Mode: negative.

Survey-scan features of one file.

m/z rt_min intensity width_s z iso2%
923.679 17.67 5.2e1 10 - -
1005.749 17.67 4.7e1 4 - -
944.707 17.67 3.6e1 9 - -
957.695 17.67 3.1e1 7 - -
480.329 17.67 2.3e1 6 - -
1155.804 17.67 1.8e1 4 - -
855.612 17.67 1.3e1 4 - -
655.482 17.68 4.8e1 5 - -
1033.727 17.68 2.6e1 4 - -
1022.731 17.68 2.4e1 7 - -
848.596 17.68 2.3e1 4 - -
883.662 17.68 2.2e1 5 - -
1143.802 17.68 1.9e1 5 - -
886.676 17.69 5.6e1 8 - -
805.606 17.69 5.2e1 7 - -
927.688 17.69 3.9e1 7 - -
339.202 17.69 1.9e1 3 - -
831.609 17.70 4.0e1 9 - -
1108.829 17.70 2.9e1 7 - -
965.709 17.70 2.3e1 3 - -
960.689 17.70 2.2e1 6 - -
1103.799 17.70 2.2e1 5 - -
1138.807 17.70 1.7e1 7 - -
787.457 17.70 1.2e1 3 - -
899.654 17.71 5.1e1 6 - -
941.700 17.71 4.1e1 13 - -
1006.742 17.71 3.8e1 4 - -
482.330 17.71 3.3e1 6 - -
1035.745 17.71 2.9e1 3 - -
874.667 17.71 2.8e1 5 - -
715.496 17.71 2.3e1 4 - -
724.563 17.71 1.5e1 3 - -
511.355 17.71 1.2e1 3 - -
573.427 17.72 6.1e1 21 - -
1133.824 17.72 3.8e1 6 - -
933.646 17.72 2.6e1 5 - -
714.507 17.72 2.5e1 4 - -
891.648 17.72 2.2e1 7 - -
791.577 17.72 2.2e1 4 - -
953.624 17.72 2.0e1 5 - -
904.672 17.72 5.2e1 4 - -
113.926 17.72 4.3e1 9 - -
797.573 17.72 3.6e1 7 - -
913.676 17.72 3.3e1 6 - -
655.489 17.73 5.5e1 3 - -
897.676 17.73 3.7e1 5 - -
1107.798 17.73 3.2e1 4 - -
734.613 17.73 2.0e1 5 - -
120.897 17.73 1.6e1 3 - -
1051.793 17.74 5.7e1 6 - -
1005.730 17.74 5.4e1 12 - -
943.702 17.74 5.2e1 11 - -
947.678 17.74 2.8e1 3 - -
656.508 17.74 2.6e1 5 - -
895.677 17.74 2.4e1 6 - -
468.324 17.74 2.4e1 6 - -
937.691 17.74 2.3e1 4 - -
1087.781 17.74 2.0e1 6 - -
992.718 17.75 4.5e1 14 - -
931.680 17.75 4.2e1 9 - -
132.899 17.75 3.2e1 5 - -
1036.766 17.75 3.1e1 6 - -
583.447 17.75 2.2e1 5 - -
339.193 17.75 1.8e1 6 - -
1091.789 17.76 4.9e1 9 - -
1120.820 17.76 4.2e1 10 - -
137.889 17.76 3.0e1 5 - -
714.497 17.76 2.8e1 4 - -
1149.821 17.76 2.3e1 6 - -
160.841 17.77 5.6e1 11 - -
479.319 17.77 4.9e1 4 - -
236.812 17.77 2.5e1 5 - -
137.893 17.77 2.5e1 7 - -
1157.829 17.77 1.8e1 5 - -
1148.834 17.77 1.8e1 4 - -
162.838 17.78 5.4e1 10 - -
890.670 17.78 4.0e1 5 - -
874.651 17.78 3.0e1 4 - -
1137.826 17.78 2.5e1 4 - -
201.854 17.78 1.9e1 8 - -
1151.830 17.78 1.9e1 4 - -
101.929 17.79 4.9e1 4 - -
993.736 17.79 3.3e1 3 - -
117.927 17.84 3.7e1 4 - -
312.737 17.85 5.4e1 5 - -
163.842 17.86 5.9e1 6 - -
200.811 17.86 4.0e1 3 - -
165.839 17.87 2.7e1 5 - -
286.719 17.88 3.1e1 3 - -
159.859 17.89 2.1e1 4 - -
181.841 17.90 2.6e1 3 - -
190.830 17.91 3.0e1 5 - -
308.763 17.91 2.2e1 6 - -
581.593 17.91 2.0e1 4 - -
279.763 17.92 4.0e1 4 - -
122.893 17.92 3.1e1 5 - -
242.800 17.92 2.9e1 3 - -
130.879 17.93 2.2e1 6 - -
140.867 17.93 2.0e1 4 - -
129.933 17.93 1.5e1 3 - -
207.834 17.94 5.2e1 8 - -
138.870 17.94 4.3e1 7 - -
289.795 17.94 3.7e1 8 - -
129.879 17.94 3.2e1 6 - -
170.872 17.95 4.8e1 8 - -
679.594 17.95 2.9e1 5 - -
550.656 17.95 2.3e1 4 - -
790.519 17.95 1.8e1 5 - -
297.825 17.96 6.0e1 8 - -
172.868 17.96 3.9e1 7 - -
531.678 17.96 3.3e1 8 - -
178.862 17.96 2.4e1 7 - -
582.697 17.96 2.2e1 7 - -
833.486 17.96 2.0e1 5 - -
418.768 17.96 1.9e1 4 - -
472.683 17.96 1.6e1 4 - -
135.900 17.97 3.2e1 9 - -
299.817 17.97 3.1e1 5 - -
138.905 17.97 3.1e1 12 - -
289.800 17.97 3.0e1 6 - -
182.893 17.97 2.8e1 9 - -
636.608 17.97 2.6e1 4 - -
103.919 17.97 2.6e1 14 - -
484.678 17.97 1.7e1 5 - -
146.895 17.97 1.7e1 4 - -
252.825 17.98 3.6e1 8 - -
414.750 17.98 3.5e1 8 - -
208.840 17.98 3.2e1 7 - -
560.673 17.99 4.2e1 7 - -
648.625 17.99 2.5e1 7 - -
661.611 17.99 2.1e1 3 - -
491.693 17.99 1.4e1 4 - -
671.614 18.00 3.4e1 5 - -
558.660 18.00 2.4e1 3 - -
673.610 18.00 2.3e1 5 - -
498.684 18.00 2.2e1 4 - -
255.834 18.00 2.2e1 7 - -
188.890 18.00 1.9e1 6 - -
670.629 18.00 1.2e1 4 - -
570.696 18.00 5.7e1 4 - -
375.789 18.00 2.3e1 9 - -
738.559 18.00 1.5e1 5 - -
541.708 18.01 4.2e1 12 - -
352.849 18.01 3.9e1 3 - -
654.629 18.01 2.9e1 7 - -
706.602 18.01 2.8e1 3 - -
326.821 18.01 2.3e1 3 - -
730.576 18.01 1.8e1 4 - -
534.701 18.01 1.8e1 4 - -
696.557 18.01 9.1e0 5 - -
450.729 18.01 9.1e0 5 - -
174.877 18.02 4.2e1 14 - -
190.873 18.02 3.0e1 3 - -
347.797 18.02 1.7e1 5 - -
136.909 18.03 6.0e1 5 - -
218.865 18.03 5.8e1 7 - -
424.780 18.03 3.7e1 12 - -
379.780 18.03 3.1e1 13 - -
656.657 18.03 2.4e1 5 - -
718.625 18.03 1.8e1 5 - -
775.561 18.03 1.3e1 4 - -
525.706 18.04 3.5e1 10 - -
539.705 18.04 2.1e1 4 - -
755.571 18.04 2.0e1 4 - -
638.642 18.04 1.8e1 8 - -
504.704 18.04 1.3e1 5 - -
162.928 18.04 9.1e0 5 - -
716.626 18.05 3.0e1 8 - -
207.828 18.05 2.7e1 3 - -
605.651 18.05 2.4e1 6 - -
538.701 18.05 1.8e1 5 - -
101.941 18.05 1.7e1 5 - -
421.776 18.05 1.6e1 4 - -
621.656 18.05 1.5e1 6 - -
308.850 18.05 1.4e1 3 - -
788.563 18.05 1.2e1 4 - -
749.509 18.05 1.2e1 4 - -
145.928 18.05 4.1e1 9 - -
537.700 18.05 2.6e1 5 - -
328.813 18.05 1.9e1 5 - -
319.801 18.05 1.3e1 5 - -
174.828 18.05 1.3e1 5 - -
566.703 18.06 1.7e1 7 - -
655.638 18.06 1.2e1 4 - -
137.007 18.08 5.7e1 26 - -
172.864 18.08 2.1e1 3 - -
410.743 18.08 1.2e1 5 - -
334.785 18.09 3.9e1 5 - -
469.776 18.09 3.0e1 4 - -
364.793 18.09 2.8e1 8 - -
290.793 18.09 2.0e1 7 - -
116.925 18.09 1.9e1 4 - -
146.888 18.09 1.9e1 3 - -
138.909 18.09 1.3e1 4 - -
115.920 18.09 1.2e1 8 - -
186.880 18.09 1.1e1 4 - -
728.570 18.09 9.1e0 2 - -
347.794 18.10 1.8e1 4 - -
492.713 18.10 2.1e1 3 - -
416.770 18.10 1.6e1 5 - -
